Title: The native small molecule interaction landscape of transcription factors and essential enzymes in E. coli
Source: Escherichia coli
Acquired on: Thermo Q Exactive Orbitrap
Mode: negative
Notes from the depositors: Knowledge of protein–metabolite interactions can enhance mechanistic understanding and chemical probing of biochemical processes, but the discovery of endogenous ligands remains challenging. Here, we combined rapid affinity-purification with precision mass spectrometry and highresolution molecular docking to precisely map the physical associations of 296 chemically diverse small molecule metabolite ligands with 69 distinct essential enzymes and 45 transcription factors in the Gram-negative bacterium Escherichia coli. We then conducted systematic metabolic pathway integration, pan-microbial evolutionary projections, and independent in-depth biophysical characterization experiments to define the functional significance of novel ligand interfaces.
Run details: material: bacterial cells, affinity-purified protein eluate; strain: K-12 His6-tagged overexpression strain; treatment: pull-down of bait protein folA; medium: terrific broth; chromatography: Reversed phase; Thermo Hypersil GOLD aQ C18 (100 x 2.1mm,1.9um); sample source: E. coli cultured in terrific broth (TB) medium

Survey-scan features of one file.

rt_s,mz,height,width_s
79,390.831,6.5e4,24
79,225.007,6.2e4,10
79,428.835,5.3e4,11
79,340.909,5.2e4,9
79,298.923,4.4e4,9
81,313.917,3.8e4,10
82,211.952,1.2e5,18
82,350.838,4.9e4,27
83,221.102,1.4e5,32
83,456.802,4.7e4,18
84,267.123,6.2e4,28
84,177.091,3.5e4,60
85,175.133,1.1e5,34
85,199.954,6.9e4,18
85,119.034,6.1e4,416
85,311.974,3.9e4,323
85,190.943,3.3e4,27
86,133.049,7.9e4,48
86,147.029,7.3e4,37
86,203.091,5.0e4,26
86,332.895,4.4e4,11
88,284.867,1.0e5,40
88,324.859,3.9e4,23
88,135.944,2.7e4,16
89,231.087,1.6e5,16
89,214.108,1.3e5,16
89,203.055,4.6e4,18
89,189.039,3.4e4,22
89,215.055,2.4e4,10
90,117.018,1.6e5,435
90,217.071,4.0e4,16
90,113.034,3.7e4,335
90,130.058,3.0e4,330
90,247.082,2.9e4,9
90,275.113,2.6e4,9
90,253.144,2.0e4,19
91,244.874,1.1e5,42
91,245.102,5.4e4,18
91,289.129,4.1e4,23
91,123.007,4.0e4,359
91,235.118,2.1e4,10
93,127.896,6.1e4,25
93,112.039,5.2e4,389
93,259.118,4.1e4,24
93,214.832,3.1e4,9
94,111.019,5.2e4,373
94,261.134,3.4e4,14
95,178.902,1.5e5,48
95,215.092,1.3e5,22
95,277.129,9.2e4,16
95,198.040,5.7e4,12
95,126.091,4.4e4,15
95,146.081,3.6e4,335
95,241.975,2.7e4,14
95,165.091,2.6e4,29
95,169.998,2.5e4,7
95,137.034,2.4e4,295
95,167.037,2.4e4,26
95,206.897,2.3e4,25
95,959.665,2.3e4,11
95,207.102,1.7e4,10
96,170.081,1.1e5,20
96,156.920,6.6e4,67
96,152.034,5.0e4,25
96,325.293,2.9e4,301
96,200.173,2.2e4,10
96,228.123,2.1e4,10
96,195.138,2.1e4,156
98,168.029,3.1e4,16
98,118.941,2.5e4,63
98,719.261,1.8e4,9
99,149.023,3.1e4,327
99,197.154,2.0e4,12
100,158.933,1.8e4,15
103,293.176,1.9e4,10
103,152.070,1.7e4,10
104,964.683,2.7e4,5
104,257.239,1.8e4,10
104,209.118,1.7e4,165
105,283.191,2.0e4,197
106,161.035,1.6e4,8
109,125.899,4.0e4,11
109,693.762,2.9e4,19
110,673.765,3.4e4,18
110,620.782,3.1e4,23
110,726.747,2.8e4,17
110,799.726,2.4e4,13
110,141.029,1.8e4,101
110,832.711,1.7e4,13
111,746.744,2.6e4,15
111,306.859,2.1e4,91
111,190.980,2.0e4,203
111,1052.626,1.9e4,14
111,885.692,1.5e4,8
113,350.870,1.8e5,24
113,522.805,5.6e4,38
113,946.662,3.5e4,24
113,640.779,3.0e4,22
113,215.009,1.5e4,75
114,416.841,1.6e5,29
